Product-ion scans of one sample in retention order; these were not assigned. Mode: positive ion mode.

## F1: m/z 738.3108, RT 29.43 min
strong (>30%): 451.1506 433.1405 405.1433 525.1877
medium (5-30%): 434.1399 377.1602 452.1611 406.1469 155.0707 361.1528 625.2410 526.1902 111.0894 407.1785 259.1149 453.1723 507.1826 447.1334

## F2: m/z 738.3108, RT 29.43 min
strong (>30%): 405.1436 433.1390 155.0670 361.1532 377.1557 69.0337 451.1674 406.1513
medium (5-30%): 453.1781 349.1540 407.1813 379.1469 525.1812 333.1563 389.1526 434.1442 111.0902 378.1607

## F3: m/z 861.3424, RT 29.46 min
strong (>30%): 861.3419
weak (<5%): 587.2219 588.2347

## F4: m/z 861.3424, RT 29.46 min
strong (>30%): 861.3423 587.2227
medium (5-30%): 588.2214
weak (<5%): 589.2213 587.3970 587.4930 111.0923 587.6684 511.2105 588.4636 588.6066 587.8654 297.1005 588.5306

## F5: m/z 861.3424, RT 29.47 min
strong (>30%): 587.2208 588.2242 861.3414
medium (5-30%): 589.2292
weak (<5%): 297.1076 587.5096 588.4988 587.7194 296.0982 587.6268 559.2266 587.8597

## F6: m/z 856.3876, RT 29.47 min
strong (>30%): 771.3116 772.3141 789.3156 803.3383
medium (5-30%): 790.3271 711.2883 856.3840 739.2905 225.0903 773.3124 807.3198 804.3417 757.2966 743.3124 693.2847 773.3669 821.3535 725.3047

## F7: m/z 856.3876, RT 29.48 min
strong (>30%): 225.0892
medium (5-30%): 241.0849 249.0894 226.0943 213.0888 119.0907 197.0926 409.1743 171.0793 257.1145 771.3201 615.2487 437.1701 605.2708 255.1011 419.1635 497.1913 633.2623

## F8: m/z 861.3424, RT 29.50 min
strong (>30%): 861.3416
weak (<5%): 587.2203 588.2205 549.2285

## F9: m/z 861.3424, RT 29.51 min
strong (>30%): 861.3414 587.2226
medium (5-30%): 588.2208
weak (<5%): 589.2299 588.4267 587.6252 587.5500 125.1011 297.1076 587.8528 589.3383 111.0883 588.4886 733.2396 587.9898

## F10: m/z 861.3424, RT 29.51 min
strong (>30%): 587.2222 861.3417 588.2248
weak (<5%): 589.2265 297.1060 587.5022 587.6243 587.6935 587.9843 296.1017 588.5344 268.1126 588.7256 588.5983 559.2234 587.8621

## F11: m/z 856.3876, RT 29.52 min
strong (>30%): 771.3107 772.3150 789.3235
medium (5-30%): 803.3339 790.3247 743.3122 225.0904 757.3006 773.3146 739.2809 711.2888 804.3483 758.3042 821.3643 744.3179 693.2817 791.3429 725.2872

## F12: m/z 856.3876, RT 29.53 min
strong (>30%): 225.0920
medium (5-30%): 119.0828 213.0899 241.0777 223.0704 197.0961 226.0925 771.3109 251.1031 309.1093 409.1833 772.3078 739.2828 255.0955 497.1830 224.0807 273.1035 227.1005

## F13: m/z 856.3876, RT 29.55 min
strong (>30%): 771.3137 772.3149 789.3213 790.3240
medium (5-30%): 803.3414 856.3945 743.3132 804.3430 773.3192 711.2886 757.2933 753.2991 739.2822 693.2805 758.2805 675.2613 791.3288 529.2247

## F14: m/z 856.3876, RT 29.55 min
strong (>30%): 225.0903 771.3067 772.3201
medium (5-30%): 739.2877 119.0811 711.2952 693.2779 740.3024 758.3015 743.3237 773.3317 789.3289 753.3101 226.0928 725.3062 241.0846 281.1231 675.2629

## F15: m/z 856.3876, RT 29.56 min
strong (>30%): 225.0899
medium (5-30%): 226.0926 167.0821 255.0983 119.0874 241.0849 419.1703 739.2974 197.0938 229.1150 309.1077 227.1105 393.1729 171.1022 497.1854 409.1817 391.1714 693.2677

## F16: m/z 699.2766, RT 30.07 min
strong (>30%): 425.1555
medium (5-30%): 426.1591 699.2744
weak (<5%): 427.1607 297.1068 425.3900 425.4416

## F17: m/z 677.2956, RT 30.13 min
strong (>30%): 225.0892
medium (5-30%): 243.1006 226.0933 467.1840 83.0495 183.0804 223.0728 449.1710 197.0927 343.1474 385.1631 215.1055 227.1035 213.0877
weak (<5%): 509.1953 421.1777 241.0824 111.0898

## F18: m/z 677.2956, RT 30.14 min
strong (>30%): 225.0892
medium (5-30%): 197.0926 226.0923 183.0790 243.1017 83.0494 215.1028 169.0988 223.0792
weak (<5%): 213.0898 467.1821 111.0902 198.0993 225.2196 241.0921 227.1049 155.0801 421.1886

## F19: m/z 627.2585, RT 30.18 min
strong (>30%): 225.0900 83.0486
medium (5-30%): 243.1010 467.1789 226.0896 241.0857 111.0911 197.0954 439.1844 421.1822 223.0732 449.1696 468.1875 411.1831 393.1681 224.0732 227.1071 97.0774

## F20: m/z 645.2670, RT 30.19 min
strong (>30%): 225.0886 467.1840 243.1008
medium (5-30%): 226.0947 241.0854 83.0492 223.0726 197.0925 468.1905 439.1876 244.1064 227.1002
weak (<5%): 111.0918 411.2014 213.0876 97.0732 440.1880 205.1184

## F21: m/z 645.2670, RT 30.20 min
strong (>30%): 225.0887 197.0944
medium (5-30%): 243.0994 241.0840 223.0760 226.0959 169.0980 83.0515 213.0918 111.0923 225.1747 198.0947 224.0741 227.1046 439.1946 467.1807
weak (<5%): 215.1089 185.0933

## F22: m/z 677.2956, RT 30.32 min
strong (>30%): 225.0889
medium (5-30%): 467.1860 243.1001 226.0907 83.0490 449.1746 223.0802 111.0926 183.0794 439.1831 97.0749 197.0932 481.2038 237.0885 343.1458 213.0921
weak (<5%): 468.1903 275.1256

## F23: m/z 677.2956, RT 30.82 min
strong (>30%): 225.0885
medium (5-30%): 59.0607 226.0920 343.1513 385.1602 325.1381 197.0959 243.1012
weak (<5%): 111.0878 285.1048 386.1687 344.1533 83.0516 125.1060 225.2166 247.1255 421.1799 97.0749

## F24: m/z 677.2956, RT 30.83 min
strong (>30%): 225.0894 197.0946 59.0616
medium (5-30%): 169.0984 226.0924 198.0997 83.0476 125.1063 225.1908 215.1093 111.0900 243.0965
weak (<5%): 135.0412 182.0705 55.0543 183.0813 145.0472 197.1801

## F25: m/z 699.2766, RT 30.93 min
strong (>30%): 425.1543
medium (5-30%): 426.1603 111.0899 97.0757 163.0718 425.3261 70.0676 655.2471 83.0476
weak (<5%): 427.1513 104.1129 297.1076 425.3887 261.1036 439.1602 87.0448 77.0408 177.0574

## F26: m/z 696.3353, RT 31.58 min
strong (>30%): 499.2072 439.1870
medium (5-30%): 500.2113 440.1899 421.1774 543.2295 481.1964 471.2145 501.2203 393.1765 453.2014 411.1892
weak (<5%): 443.2141 422.1889 472.2171 412.1897 441.1911 467.1778

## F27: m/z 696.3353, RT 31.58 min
strong (>30%): 439.1867
medium (5-30%): 440.1913 499.2092 421.1752 411.1943 393.1823 422.1826 441.1950 481.1950 439.3347 111.0931 500.2139 412.1952
weak (<5%): 453.2019 383.1965 83.0496 119.0845 413.1747

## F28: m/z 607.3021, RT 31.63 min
strong (>30%): 59.0610
medium (5-30%): 111.0892 607.3105 97.0744
weak (<5%): 125.1026 60.0592 231.1339 289.0965 225.0864 125.1264 109.0538 98.0629 107.0863 293.2164 112.0969 111.1346 247.1336 305.1101

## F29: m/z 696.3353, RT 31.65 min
strong (>30%): 499.2095 439.1875 500.2122
medium (5-30%): 440.1887 421.1716 501.2161 543.2306 411.1934 481.1940 453.2022 471.2088
weak (<5%): 393.1797 499.3802 441.1884 467.1793 111.0893 443.2119 83.0482

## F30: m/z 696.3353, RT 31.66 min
strong (>30%): 439.1875
medium (5-30%): 499.2059 440.1920 421.1784 411.1898 500.2086 393.1828 441.1886 422.1871 471.2109 481.2008 119.0840 453.2059 83.0484
weak (<5%): 439.3687 111.0905 412.1956 383.1957

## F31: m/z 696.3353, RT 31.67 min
strong (>30%): 439.1854 411.1928 440.1902
medium (5-30%): 83.0488 421.1779 393.1828 367.1693 412.1991 368.1680 365.1881 111.0930 422.1884 383.1973 351.1201 55.0523 394.1854
weak (<5%): 119.0866 145.0983

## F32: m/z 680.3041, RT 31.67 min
strong (>30%): 435.1584 389.1511 407.1611 345.1625 453.1719 509.1921 527.1976 417.1476 391.1693
medium (5-30%): 436.1559 361.1553 390.1553 83.0484 510.1923 481.1947 111.0890 408.1704 97.0737

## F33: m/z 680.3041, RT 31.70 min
strong (>30%): 435.1568 389.1514 407.1635 509.1919 527.2040 345.1623 453.1695 417.1461 391.1699 390.1549
medium (5-30%): 436.1627 379.1633 408.1650 361.1505 83.0492 528.2096 347.1751 627.2527

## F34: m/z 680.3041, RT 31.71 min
strong (>30%): 345.1594 361.1554 333.1549 389.1541 83.0485 363.1681 379.1649 417.1466 407.1579
medium (5-30%): 347.1822 391.1615 362.1563 317.1262 346.1638 376.1444 335.1726 349.1383 318.1373

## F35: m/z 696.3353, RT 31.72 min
strong (>30%): 499.2072 439.1866 500.2099
medium (5-30%): 440.1925 421.1791 411.1860 111.0908 481.1964 543.2387 501.2174 471.2040 453.2117 97.0747
weak (<5%): 661.3085 83.0472 544.2473 422.1686 125.1063

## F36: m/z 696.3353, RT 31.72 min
strong (>30%): 439.1880
medium (5-30%): 440.1935 499.2043 421.1796 411.1903 111.0897 500.2083 441.1904 393.1752 453.2019 381.1522 97.0796 55.0547
weak (<5%): 439.3579 437.1632 83.0488 145.1008 351.1295

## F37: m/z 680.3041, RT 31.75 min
strong (>30%): 407.1642 389.1508 417.1463 345.1613 435.1608 391.1625 361.1579 83.0489 333.1573 379.1646 363.1673 346.1589 390.1559 453.1698
medium (5-30%): 349.1385 380.1727 408.1718 509.1920

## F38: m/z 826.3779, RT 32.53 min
strong (>30%): 258.1237 773.3226 257.1130 741.3081 774.3318 713.3051
medium (5-30%): 225.0903 309.1092 226.1018 742.2969 259.1280 227.1035 714.3076 755.3146 243.0972 756.3287 695.2962 245.1161

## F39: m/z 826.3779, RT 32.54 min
strong (>30%): 258.1241 226.0961 225.0884 257.1143 227.1022 713.3046 243.1017
medium (5-30%): 259.1248 309.1055 197.0909 215.1032 247.1310 111.0900 741.3207 199.1130 695.2903 636.2691 281.1110

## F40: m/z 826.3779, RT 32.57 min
strong (>30%): 773.3280 774.3319 791.3406
medium (5-30%): 792.3356 775.3314 755.3183 258.1169 741.2883 756.3186 713.3064 723.2886 760.3284
weak (<5%): 759.3185 111.0872 59.0607 826.3850 745.3414 773.6185

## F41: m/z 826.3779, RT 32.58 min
strong (>30%): 258.1222 225.0912 226.0958 243.0948 215.1049 713.3021
medium (5-30%): 247.1291 257.1186 227.0993 259.1333 714.3116 309.1123 229.1207 741.2986 281.1142 437.1602 695.2992 467.1785

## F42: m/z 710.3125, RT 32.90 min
strong (>30%): 433.1427 451.1517 405.1441 434.1434 507.1804 657.2607 525.1878 539.2061 406.1484
medium (5-30%): 639.2609 377.1532 452.1540 465.1736 508.1792 658.2672 111.0906 540.2071 479.1943

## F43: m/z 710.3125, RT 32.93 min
strong (>30%): 433.1391 451.1570 405.1475 525.1883 657.2576
medium (5-30%): 507.1825 539.1972 434.1416 639.2532 377.1496 111.0905 452.1612 97.0749 406.1513 435.1531 83.0480 479.1893 508.1830

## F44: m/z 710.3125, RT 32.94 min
strong (>30%): 405.1415 83.0499 433.1396 377.1497 361.1556 333.1613 349.1584 406.1425
medium (5-30%): 359.1397 379.1568 434.1432 111.0881 378.1599 407.1769 347.1113 362.1635 350.1386 363.1367

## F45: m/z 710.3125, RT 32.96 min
strong (>30%): 433.1409 451.1555 405.1501 507.1782 525.1874 657.2675 539.2062 434.1414
medium (5-30%): 452.1516 377.1519 111.0905 639.2466 465.1714 479.1842 453.1607 406.1484 611.2540 83.0485

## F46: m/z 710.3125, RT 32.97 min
strong (>30%): 405.1416 83.0505 433.1417 333.1586 361.1547 377.1499 389.1440 349.1589
medium (5-30%): 406.1554 359.1355 434.1487 387.1337 378.1512 347.1243 55.0536 362.1526 334.1569 379.1434

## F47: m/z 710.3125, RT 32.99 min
strong (>30%): 433.1429 451.1541 405.1455 507.1766 525.1872 434.1388 539.2065
medium (5-30%): 657.2648 377.1507 639.2512 452.1636 465.1675 479.1770 658.2737 447.1492 406.1507 111.0917 625.2335

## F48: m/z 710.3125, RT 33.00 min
strong (>30%): 405.1408 433.1365 83.0507 377.1531 361.1594 333.1604 349.1495 406.1432 111.0906 389.1524 362.1583 434.1410 359.1339
medium (5-30%): 55.0564 390.1216 451.1708 379.1528 321.1162

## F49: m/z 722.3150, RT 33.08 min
strong (>30%): 435.1565 389.1512 509.1903 407.1595 527.2018 345.1629 417.1412 453.1664 436.1599 391.1655 390.1498
medium (5-30%): 481.1952 361.1529 627.2565 510.2063 347.1781 111.0872 392.1668

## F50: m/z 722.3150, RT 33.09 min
strong (>30%): 389.1515 435.1562 407.1610 345.1601 83.0489 417.1456 391.1640 363.1734 361.1605 453.1643
medium (5-30%): 346.1643 379.1705 463.1837 390.1578 509.1892 333.1623 374.1449 373.1475

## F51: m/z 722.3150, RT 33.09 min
strong (>30%): 389.1496 345.1653 361.1536 83.0507 407.1571 417.1442 391.1664 363.1742 333.1570 379.1635 330.1375 435.1560 346.1550 55.0559 390.1559 349.1273 347.1415 351.1659

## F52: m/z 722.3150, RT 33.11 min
strong (>30%): 389.1516 435.1604 407.1650 345.1609 417.1475 391.1661 361.1551 83.0492 346.1671 363.1702 390.1543 453.1671 379.1690
medium (5-30%): 436.1566 408.1699 333.1595 509.2007 409.1767

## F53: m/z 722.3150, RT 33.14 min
strong (>30%): 435.1557 389.1505 509.1922 407.1634 391.1675 453.1658 345.1606 527.2042 436.1600
medium (5-30%): 417.1472 390.1512 528.2059 627.2573 510.1971 361.1567 491.1887 481.1900 379.1668

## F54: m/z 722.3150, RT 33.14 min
strong (>30%): 389.1523 407.1620 345.1600 435.1571 417.1480 391.1647 83.0499 363.1686 361.1558 390.1568 379.1649 509.1945
medium (5-30%): 346.1611 436.1649 408.1695 347.1643 418.1535 333.1568

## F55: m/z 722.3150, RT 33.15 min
strong (>30%): 345.1614 389.1525 361.1541 83.0485 417.1437 363.1732 407.1701 346.1571 333.1614 391.1665 435.1641 379.1717
medium (5-30%): 362.1611 408.1628 418.1538 373.1572 390.1591 376.1427

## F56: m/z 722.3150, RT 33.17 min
strong (>30%): 435.1549 389.1495 509.1928 407.1642 527.2040 453.1681 436.1591 391.1648 390.1560
medium (5-30%): 417.1474 345.1555 510.1973 627.2512 481.1857 528.2070 408.1697 454.1736 347.1673

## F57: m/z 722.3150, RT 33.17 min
strong (>30%): 389.1491 345.1597 435.1599 407.1626 391.1635 417.1447 361.1519 363.1718 83.0486
medium (5-30%): 346.1632 390.1530 379.1586 347.1683 408.1650 436.1588 333.1552 349.1282 453.1671

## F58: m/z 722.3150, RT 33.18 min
strong (>30%): 345.1619 389.1523 361.1517 407.1635 417.1454 83.0483 379.1675 333.1570 391.1659 363.1722 435.1615 390.1559
medium (5-30%): 335.1620 346.1582 362.1612 373.1517 418.1512 55.0552

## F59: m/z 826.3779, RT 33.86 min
strong (>30%): 773.3256 774.3284 258.1228
medium (5-30%): 791.3379 792.3427 775.3295 741.2897 742.3029 759.3102 259.1283
weak (<5%): 225.0842 226.0917 257.1183 713.2929 774.5490 793.3550 243.1022 774.6257

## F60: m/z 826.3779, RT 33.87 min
strong (>30%): 258.1228 773.3288
medium (5-30%): 259.1242 257.1143 774.3412 226.0974 225.0874 713.3052 551.1627 243.0976 247.1326 741.3068 775.3287 215.1050
weak (<5%): 227.1016 111.0873 714.3038 791.3452

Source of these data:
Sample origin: Sarcandra hainanensis
MS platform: 6520B Q-TOF LC/MS
Preparation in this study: Plant extract analysed by UPLC-MS/MS on an Agilent 6520B Q-TOF in positive mode, with separate acquisitions for precursor ranges 200-400, 400-600 and 600-1000.
Material: plant extract
Title: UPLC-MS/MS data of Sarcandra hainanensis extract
